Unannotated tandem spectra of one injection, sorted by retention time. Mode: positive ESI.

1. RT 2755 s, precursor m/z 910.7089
++ 4 to 15% | 866.7957 762.5121 629.0564
+++ 15 to 50% | 901.9915 892.7325 874.5188 826.6462 825.8556 823.6259 651.6854 647.5790 627.6614 433.3055 430.1791 283.0646
++++ over 50% | 650.7123 649.6649 648.6644

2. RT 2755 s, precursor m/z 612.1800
++ 4 to 15% | 420.9915 417.0333 402.9810 286.0090 283.0479 281.0501 223.0797 167.0548
+++ 15 to 50% | 356.0689 301.0577 299.0607 287.0059 285.0085 239.0940 221.0833 149.0442
++++ over 50% | 357.0663 355.0685

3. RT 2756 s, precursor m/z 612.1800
+ up to 4% | 593.4946 417.1733 371.1885 282.0894 281.0782 223.1388 222.0753 221.0668
++ 4 to 15% | 595.4640 594.6140 579.1786 373.1194 283.1454
+++ 15 to 50% | 356.1629
++++ over 50% | 357.1070 355.0576

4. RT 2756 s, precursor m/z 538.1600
++ 4 to 15% | 416.0345 415.0341 343.0146 223.0640 221.0835 150.0430
+++ 15 to 50% | 361.0245 346.9728 300.0611 283.0474 282.0508 281.0504 167.0549 151.0410
++++ over 50% | 417.0334 301.0579 299.0606 149.0444

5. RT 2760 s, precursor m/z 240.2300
+ up to 4% | 212.1655 198.2516 182.1397 168.2202 155.1609 142.0783 136.1479 123.1204 114.1143 86.0750 69.0967
++ 4 to 15% | 223.1884 180.0580 164.1148 141.1884
+++ 15 to 50% | 222.1829 100.0586
++++ over 50% | 181.1848

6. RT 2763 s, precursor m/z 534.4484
++ 4 to 15% | 526.0399 499.4928 483.4387 475.2594 375.4464 371.3810 307.2874 260.1041 256.3080 253.2437 211.2195
+++ 15 to 50% | 474.2563 472.2996 449.4170 447.3285 401.1828
++++ over 50% | 517.5795 516.5006

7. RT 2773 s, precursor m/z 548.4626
++ 4 to 15% | 539.9605 515.3481 513.3852 512.3268 504.5076 503.6553 491.3362 486.3337 463.2416 436.5240 435.2401 375.2493 345.2295
+++ 15 to 50% | 489.3737 488.4754 471.3996
++++ over 50% | 531.4126 530.3789

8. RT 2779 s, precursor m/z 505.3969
+++ 15 to 50% | 486.3387 447.6870 443.9980 421.8792 415.1862 411.0841 402.2583 396.3134 395.4144 368.1541 318.8426 310.7702 135.9056
++++ over 50% | 497.1103 469.7543 434.4644 378.0003 323.2665

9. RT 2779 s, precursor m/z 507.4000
+++ 15 to 50% | 357.1472 343.0153 261.7257 259.0121 243.1319 240.9360 151.1465 106.8924
++++ over 50% | 488.9464 271.0452 243.0170 173.9507

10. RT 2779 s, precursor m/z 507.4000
++ 4 to 15% | 499.4749 498.8335 490.3174 477.4811 471.4958 461.5304 456.8005 449.3808 447.4168 446.7071 433.4176 419.2956 357.2113 307.1858 253.1049 225.0363
+++ 15 to 50% | 448.3873
++++ over 50% | 489.4517

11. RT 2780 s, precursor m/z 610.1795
+ up to 4% | 489.0540 266.9979 225.0424
++ 4 to 15% | 418.9943 415.0356 400.9837 344.9756 281.0504 167.0550
+++ 15 to 50% | 299.0610 285.0089 239.0942 221.0836 149.0445
++++ over 50% | 355.0689

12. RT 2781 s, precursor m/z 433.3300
+ up to 4% | 322.9147 320.9176
++ 4 to 15% | 149.0227
+++ 15 to 50% | 210.9492 208.9522
++++ over 50% | 98.9839

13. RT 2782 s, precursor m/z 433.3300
++ 4 to 15% | 424.7217 373.3040 321.9842 318.9833 210.9715 208.9932 99.1326
+++ 15 to 50% | 416.2949 415.2581 307.1952 293.1779 149.0046
++++ over 50% | 322.9182 320.9070 289.1071 275.1468 141.0825 127.0360

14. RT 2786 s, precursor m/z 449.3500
+ up to 4% | 432.4427 413.4901 391.4525 291.9774
++ 4 to 15% | 431.2730 308.2645 307.2273 148.9645 100.0525 99.0916
+++ 15 to 50% | 309.2112 289.1632 85.0936
++++ over 50% | 291.1557 290.1887 142.1295 141.1008

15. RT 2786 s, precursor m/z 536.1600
+ up to 4% | 503.1049 355.0683 326.9648 225.0417 147.0649
++ 4 to 15% | 341.0162 239.0939 223.0628 221.0833
+++ 15 to 50% | 415.0350 359.0272 344.9752 167.0548 149.0443
++++ over 50% | 299.0608 281.0502

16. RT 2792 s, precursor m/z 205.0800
+ up to 4% | 135.8662 109.0129
++ 4 to 15% | 190.0447 141.0149 139.0775 135.1348 123.1414 105.0702 73.0983
+++ 15 to 50% | 163.0262
++++ over 50% | 187.0964 149.1541

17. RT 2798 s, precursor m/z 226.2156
+ up to 4% | 194.2404 180.1866 168.2155 143.1808 138.1834 122.1214
++ 4 to 15% | 209.2635 100.0842
+++ 15 to 50% | 208.1953 166.0983 150.1665
++++ over 50% | 167.1413

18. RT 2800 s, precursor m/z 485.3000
+++ 15 to 50% | 164.9280
++++ over 50% | 421.2149 353.1914 322.9242 249.0143 204.1665 203.7679 196.7927 180.8698 164.9198 127.0390 123.0407 118.8617

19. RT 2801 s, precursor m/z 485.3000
++ 4 to 15% | 476.1769 426.4017 421.3587 411.3898 409.1039 369.2145 343.0505 281.0967
+++ 15 to 50% | 476.9546 468.4122 449.4117 441.2845 427.3412 359.2880 355.0987 353.2991
++++ over 50% | 467.4550 425.3005

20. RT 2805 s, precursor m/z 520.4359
+ up to 4% | 489.4375 485.3983 475.1989 459.3813 446.4045 436.4635 378.2930
++ 4 to 15% | 488.4705 484.4613 464.4799 458.4169 447.4513 435.1741 371.2351
+++ 15 to 50% | 504.1968 502.5017 460.3542
++++ over 50% | 503.3812

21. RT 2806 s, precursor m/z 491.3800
++ 4 to 15% | 456.4139 455.5106 433.4717 432.4810 429.3368 417.2995 406.0129 403.4073 395.3780 387.9086 371.1884 341.1371 319.3932 301.2638
+++ 15 to 50% | 483.0445 474.4070 431.2583
++++ over 50% | 473.4131

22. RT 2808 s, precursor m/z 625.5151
+ up to 4% | 569.4271 567.4553 551.4323 540.3309 509.3366 495.4052 393.3232 343.3517 337.3902 335.2894 203.2531
++ 4 to 15% | 608.3397 565.5298 369.2056 295.0878 269.3030
+++ 15 to 50% | 607.5983
++++ over 50% | 339.3386

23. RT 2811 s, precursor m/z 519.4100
++ 4 to 15% | 510.6974 503.1901 484.3972 483.4633 473.4906 463.4332 459.4612 425.3628 387.3066 333.3257 327.3673 313.2464 281.1911 271.0381 237.0340
+++ 15 to 50% | 502.4302 461.4355
++++ over 50% | 501.4408

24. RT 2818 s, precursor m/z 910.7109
+++ 15 to 50% | 881.6648 861.2021 857.0209 852.5055 839.6809 826.6396 825.4579 823.4467 794.2955 782.4706 763.5712 723.7816 651.6348 431.2319 356.1830
++++ over 50% | 893.6372 892.6089 850.6881

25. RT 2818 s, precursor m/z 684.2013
++ 4 to 15% | 552.6063 475.0008 418.9949 400.9839 281.0496 223.0625 184.0725 167.0548
+++ 15 to 50% | 429.0872 299.0605 285.0085 239.0939 225.0421 221.0833 149.0443
++++ over 50% | 359.0273 355.0686 341.0165

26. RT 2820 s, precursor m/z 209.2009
+ up to 4% | 153.0450 147.0982 139.8225 137.1201 133.1030 121.1386 99.0630 95.0660
++ 4 to 15% | 191.9352 182.2091 165.1834 163.1711 151.1536 139.1516 109.1390
+++ 15 to 50% | 167.0833 149.0049
++++ over 50% | 191.1008

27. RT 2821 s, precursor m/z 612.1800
++ 4 to 15% | 420.9912 417.0329 402.9818 301.0580 300.0612 286.0097 281.0497 241.0908 223.0798
+++ 15 to 50% | 356.0696 299.0609 287.0059 285.0089 239.0939 221.0835 149.0443
++++ over 50% | 357.0666 355.0687

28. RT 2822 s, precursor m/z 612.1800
+ up to 4% | 594.6840 593.7472 577.7296 527.1660 491.2531 372.2698 371.2962 283.0900 267.0792 221.1642
++ 4 to 15% | 595.5068 579.3284 373.2172 358.0516 281.1456
+++ 15 to 50% | 356.1396
++++ over 50% | 357.1097 355.1113

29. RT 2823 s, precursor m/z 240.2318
+ up to 4% | 212.2114 204.1260 198.2159 194.0779 168.1696
++ 4 to 15% | 182.2067 180.0477 169.1236 164.1961 141.1001
+++ 15 to 50% | 223.2837 222.1818 100.1070
++++ over 50% | 181.1682

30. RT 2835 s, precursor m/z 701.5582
+ up to 4% | 692.6445 685.5328 683.0602 669.6163 643.4737 616.3060 184.7932
++ 4 to 15% | 684.6539 642.6133 641.6642
+++ 15 to 50% | 683.7067
++++ over 50% | 184.0582

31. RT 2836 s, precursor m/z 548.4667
++ 4 to 15% | 520.3384 513.3882 506.3466 505.2851 502.4809 470.7090 461.4058 443.3014 406.4368 317.1768
+++ 15 to 50% | 540.0581 512.3384 489.2794 488.0779 463.2631 345.1937
++++ over 50% | 531.5067 530.5132

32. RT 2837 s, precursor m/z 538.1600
++ 4 to 15% | 415.0337 344.9749 343.0145 221.0831 150.0434
+++ 15 to 50% | 416.0350 361.0246 346.9729 300.0613 282.0510 281.0501 167.0549 151.0410
++++ over 50% | 417.0333 301.0578 299.0606 283.0475 149.0443

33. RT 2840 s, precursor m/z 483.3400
++ 4 to 15% | 464.7515 447.3255 441.3731 409.2866 399.1528 398.2903 395.2920 344.0965 295.1103 284.2581 283.1708 227.2036
+++ 15 to 50% | 475.0391 423.3083 343.2134 329.1814
++++ over 50% | 466.4939 465.3978

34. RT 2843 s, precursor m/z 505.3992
++ 4 to 15% | 447.3307 426.9238 419.2144 395.2864 387.4693 382.4399 373.3765 332.8604 313.0063 303.2586 265.2736 148.1143
+++ 15 to 50% | 496.8916 488.4798 486.9164 283.1319
++++ over 50% | 487.5636 445.3392

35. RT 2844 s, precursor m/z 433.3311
++ 4 to 15% | 397.2399 345.1703 319.0833 210.9645 208.9482 99.1257
+++ 15 to 50% | 416.3267 415.2733 307.2499 293.1923 149.0145 127.0982 85.0267
++++ over 50% | 322.9105 320.9302 289.0569 275.0753 141.0767

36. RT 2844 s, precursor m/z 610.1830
+ up to 4% | 266.9982 225.0420
++ 4 to 15% | 418.9940 415.0351 400.9833 344.9752 281.0503 167.0549
+++ 15 to 50% | 299.0608 285.0087 239.0939 221.0834 149.0443
++++ over 50% | 355.0686

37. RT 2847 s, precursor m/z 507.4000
+ up to 4% | 461.3376 443.4630 208.9110 197.1350
++ 4 to 15% | 498.7696 490.3531 477.3779 462.4907 449.5516 433.3793 419.3378 357.1414 279.2339 253.0934 225.0653
+++ 15 to 50% | 448.5205 447.3033
++++ over 50% | 489.4392

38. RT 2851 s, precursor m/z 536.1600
+ up to 4% | 503.1057 355.0679 225.0419 147.0650
++ 4 to 15% | 341.0163 326.9643 239.0939 223.0628 221.0833
+++ 15 to 50% | 415.0351 359.0274 344.9750 167.0548 149.0443
++++ over 50% | 299.0608 281.0502

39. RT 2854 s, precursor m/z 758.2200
+ up to 4% | 344.9750 285.0094 167.0545
++ 4 to 15% | 503.1044 429.0867 415.0345 355.0683 341.0163 239.0936 225.0416 221.0833 149.0442
+++ 15 to 50% | 359.0272 299.0606 281.0501
++++ over 50% | 184.0725

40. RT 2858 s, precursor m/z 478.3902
++ 4 to 15% | 469.1703 459.5356 449.4726 443.4184 396.3934 391.2838 359.3905 332.1812 320.1692
+++ 15 to 50% | 447.5422 442.4734 421.4671 419.4127 418.4731 393.0672
++++ over 50% | 461.3758 460.4542 433.2838

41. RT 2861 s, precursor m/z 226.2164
+ up to 4% | 142.1488
++ 4 to 15% | 180.2153 168.0367
+++ 15 to 50% | 150.1943 141.1675
++++ over 50% | 167.1765 166.1723

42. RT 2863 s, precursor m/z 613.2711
+ up to 4% | 579.5095 554.3796 328.3428
++ 4 to 15% | 581.2125 483.5461 415.3697 358.1711 356.1477 355.1502 341.0916 340.0632 327.3589 240.2155 239.2083
+++ 15 to 50% | 596.4396 359.1076 357.0634
++++ over 50% | 597.3815

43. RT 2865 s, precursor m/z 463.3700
++ 4 to 15% | 454.8090 405.4246 403.2832 323.3194 307.2703 303.1694 289.3042 155.1348 142.1772
+++ 15 to 50% | 322.2761 309.3128 308.3322 305.3103 304.3493 291.2638 290.2010
++++ over 50% | 446.2906 445.4080

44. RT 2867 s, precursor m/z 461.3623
+ up to 4% | 321.8006 307.8968 155.8377 113.1344
++ 4 to 15% | 443.5124 166.9882 149.1467 83.0951
+++ 15 to 50% | 155.1367 99.0798 85.1038
++++ over 50% | 321.1811 307.1870 303.1519 289.1443 141.0837

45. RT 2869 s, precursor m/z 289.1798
++ 4 to 15% | 253.1343 246.2195 227.0976 203.9062 203.1706 165.9660 107.0839
+++ 15 to 50% | 272.1495 247.2873 245.1613 243.1997 231.2174 229.9595 229.1326 205.1038 174.9818 106.0531
++++ over 50% | 271.3155

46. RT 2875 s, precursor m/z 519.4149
++ 4 to 15% | 510.5970 502.4942 484.4802 483.5851 475.4213 473.3416 443.4057 435.3405 434.4099 399.3423 387.3976 307.3265 281.1566 237.2201
+++ 15 to 50% | 503.3336 461.3755 459.5486
++++ over 50% | 501.5013

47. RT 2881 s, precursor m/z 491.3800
++ 4 to 15% | 482.8878 446.5182 445.3955 443.3047 432.7291 406.1665 373.4318 319.3688 307.2358 305.3537 165.1883 123.1019 121.1255
+++ 15 to 50% | 474.3719 433.4239 431.3266 403.4193
++++ over 50% | 473.4697

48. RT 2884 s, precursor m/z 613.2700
++ 4 to 15% | 594.8561 580.2950 553.5039 481.3561 374.2092 372.3807 269.1553 221.1732 203.1422
+++ 15 to 50% | 595.7098 355.1136 340.0713 239.2000
++++ over 50% | 596.3682 358.0652 357.0817 356.0971 327.2734

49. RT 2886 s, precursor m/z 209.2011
+ up to 4% | 149.8701 135.1402 125.0627 124.1044 121.1593 99.0348
++ 4 to 15% | 192.0467 181.2238 165.1885 163.1141 151.1470 139.1171
+++ 15 to 50% | 182.2185 166.9725 149.1256
++++ over 50% | 191.1634

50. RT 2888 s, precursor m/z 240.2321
+ up to 4% | 181.9288 138.1844 114.1280 101.0364
++ 4 to 15% | 223.2520 198.1860 180.1886
+++ 15 to 50% | 222.2206 100.1238
++++ over 50% | 181.2050

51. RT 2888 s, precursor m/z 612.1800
++ 4 to 15% | 420.9922 417.0327 300.0608 283.0474 281.0502 223.0799
+++ 15 to 50% | 402.9812 356.0691 301.0583 299.0607 287.0055 286.0087 285.0086 239.0938 221.0834 149.0444
++++ over 50% | 357.0663 355.0686

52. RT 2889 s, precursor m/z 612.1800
+ up to 4% | 554.3979 527.1973 372.1237 371.2061 357.9441 281.1663 221.1120
++ 4 to 15% | 594.3204 579.2147 373.1996 283.0911
+++ 15 to 50% | 595.3402 356.0779
++++ over 50% | 357.0961 355.0874

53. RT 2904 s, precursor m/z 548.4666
++ 4 to 15% | 539.2623 529.3696 512.4871 504.3613 490.3642 489.4378 487.6982 485.4323 475.4739 472.5668 471.2784 463.2607 345.2148 336.3706
+++ 15 to 50% | 531.4680 513.4041 488.6929
++++ over 50% | 530.5449

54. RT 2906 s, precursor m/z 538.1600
++ 4 to 15% | 416.0350 345.9760 344.9753 223.0635 221.0835 150.0430
+++ 15 to 50% | 361.0248 346.9732 300.0612 282.0507 281.0501 167.0548 151.0409
++++ over 50% | 417.0331 301.0578 299.0607 283.0474 149.0443

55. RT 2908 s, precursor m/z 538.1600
+ up to 4% | 282.0042
++ 4 to 15% | 521.7179 519.7291 283.0060 281.0190
+++ 15 to 50% | 505.1077
++++ over 50% | 521.1142

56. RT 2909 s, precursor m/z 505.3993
++ 4 to 15% | 473.5340 469.6864 446.7427 443.4364 429.2343 417.1841 407.4130 357.1460 355.4309 335.1529 311.3650 285.1593 283.1825 281.0970 239.2882
+++ 15 to 50% | 488.4174
++++ over 50% | 497.1393 487.4712

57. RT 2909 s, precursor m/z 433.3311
+ up to 4% | 212.9468
++ 4 to 15% | 208.9524 149.0230
+++ 15 to 50% | 210.9491
++++ over 50% | 98.9839

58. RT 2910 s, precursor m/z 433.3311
++ 4 to 15% | 345.0760 321.9939 318.8275 210.9264 208.9846 99.0715
+++ 15 to 50% | 416.3756 415.4630 307.2144 293.1335 149.0205 85.1078
++++ over 50% | 322.9109 320.9517 289.1014 275.0542 141.0665 127.0471

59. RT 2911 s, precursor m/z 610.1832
+ up to 4% | 489.0544 266.9979 225.0419
++ 4 to 15% | 418.9939 415.0352 400.9834 344.9749 281.0503 167.0549
+++ 15 to 50% | 299.0609 285.0088 239.0939 221.0834 149.0444
++++ over 50% | 355.0687

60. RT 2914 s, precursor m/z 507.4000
+ up to 4% | 403.4499
++ 4 to 15% | 498.6539 490.3294 477.4568 449.4882 445.8001 433.3775 419.2496 387.2309 357.2389 351.3790 253.0331 225.0371
+++ 15 to 50% | 462.3861 461.4264 448.4937 447.4493
++++ over 50% | 489.4597

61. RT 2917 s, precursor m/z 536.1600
+ up to 4% | 503.1056 355.0692 326.9648 225.0419 147.0652
++ 4 to 15% | 341.0169 239.0939 223.0628 221.0835
+++ 15 to 50% | 415.0352 359.0275 344.9753 167.0549
++++ over 50% | 299.0609 281.0503 149.0444

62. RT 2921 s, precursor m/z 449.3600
++ 4 to 15% | 440.7230 433.1808 432.2065 413.4335 391.3596 389.3436 307.3018 150.1505 149.0768 143.1096
+++ 15 to 50% | 431.4162 309.2090 308.2365 289.1378 142.1813
++++ over 50% | 291.1564 290.1527 141.0571

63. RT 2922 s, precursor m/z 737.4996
++ 4 to 15% | 699.3114 672.7837 663.8888 661.6958 652.4380 651.8074 648.8440 639.7188 629.4004 485.4399 477.3493 453.2943 185.1403 183.9676
+++ 15 to 50% | 720.5576 677.7444
++++ over 50% | 719.5763 596.6559

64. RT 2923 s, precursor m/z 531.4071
+ up to 4% | 514.1690 346.0650 167.1314
+++ 15 to 50% | 291.2025 273.1936
++++ over 50% | 513.4507 345.2599

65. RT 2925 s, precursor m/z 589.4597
++ 4 to 15% | 561.5763 553.6663 545.5120 543.5220 530.4398 515.5432 504.0632 501.3792 485.4918 470.4644 469.5331 459.4716 457.4675 253.1424
+++ 15 to 50% | 572.4919 529.3684
++++ over 50% | 571.5593 531.4326

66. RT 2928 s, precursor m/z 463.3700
++ 4 to 15% | 323.2597 309.2134 308.2413 295.0583 156.1760 99.1340
+++ 15 to 50% | 445.3765 351.2955 305.1855 304.2168 303.1480 291.2173 290.1559 289.1828 155.1184 142.1160 141.1424
++++ over 50% | 446.2295

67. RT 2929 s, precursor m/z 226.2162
+ up to 4% | 193.1882 184.1589 180.1492 138.1475 136.1624 126.1343 122.1127
++ 4 to 15% | 209.2029 190.2318 168.0698 154.9969 141.1765
+++ 15 to 50% | 208.2462 150.1610 100.1130 86.1159
++++ over 50% | 167.1509 166.1016

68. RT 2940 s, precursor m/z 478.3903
++ 4 to 15% | 469.5471 443.3629 435.7533 434.3824 423.2964 421.3062 417.3372 414.8705 393.2414 390.4652 307.2558
+++ 15 to 50% | 459.8499 442.4904 433.3991 419.3983 418.3649
++++ over 50% | 461.5058 460.5224

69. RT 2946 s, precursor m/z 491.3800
++ 4 to 15% | 483.7902 483.0811 472.8951 456.4538 455.7546 447.4679 445.5042 435.5318 429.4605 417.3436 407.0976 403.3101 361.2558 341.2679
+++ 15 to 50% | 474.4593 433.4460 431.3710
++++ over 50% | 473.5356

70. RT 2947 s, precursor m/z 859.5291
+ up to 4% | 800.7405 799.6166 772.6859 674.7712 413.4108 265.0461
++ 4 to 15% | 841.8484 617.6905 469.4933 283.8986
+++ 15 to 50% | 599.6348 577.6348
++++ over 50% | 283.0402

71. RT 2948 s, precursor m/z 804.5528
+ up to 4% | 776.8121 769.3773 746.3800 742.9189 741.6030 605.7408 184.9791
++ 4 to 15% | 787.6639 744.6595 719.4243 717.6656 621.6579 619.7051 591.3030 550.3493
+++ 15 to 50% | 786.7042 745.5524
++++ over 50% | 184.0199

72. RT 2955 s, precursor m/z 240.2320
+ up to 4% | 155.1424 136.0790 123.0740
++ 4 to 15% | 223.1046 198.2431 182.0507 164.2093 141.1112
+++ 15 to 50% | 222.1639 100.1153
++++ over 50% | 181.1308

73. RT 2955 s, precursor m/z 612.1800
+++ 15 to 50% | 420.9902 402.9810 356.0690 301.0575 300.0616 299.0607 286.0089 281.0499 239.0937 223.0798 222.0847 167.0548
++++ over 50% | 357.0665 355.0684 287.0058 285.0086 221.0832 149.0443

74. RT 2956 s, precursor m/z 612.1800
+ up to 4% | 527.1996 372.2465 371.3191 223.0895 222.1942 221.1289
++ 4 to 15% | 595.4957 594.7520 593.6169 579.3123 373.1774 283.1520 281.0840
+++ 15 to 50% | 356.1245
++++ over 50% | 357.1159 355.1338

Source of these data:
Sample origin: Homo sapiens
MS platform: LTQ Orbitrap Velos
Material: primary lung fibroblasts
Time: 36 h
Treatment: icMERS-CoV infection
Method: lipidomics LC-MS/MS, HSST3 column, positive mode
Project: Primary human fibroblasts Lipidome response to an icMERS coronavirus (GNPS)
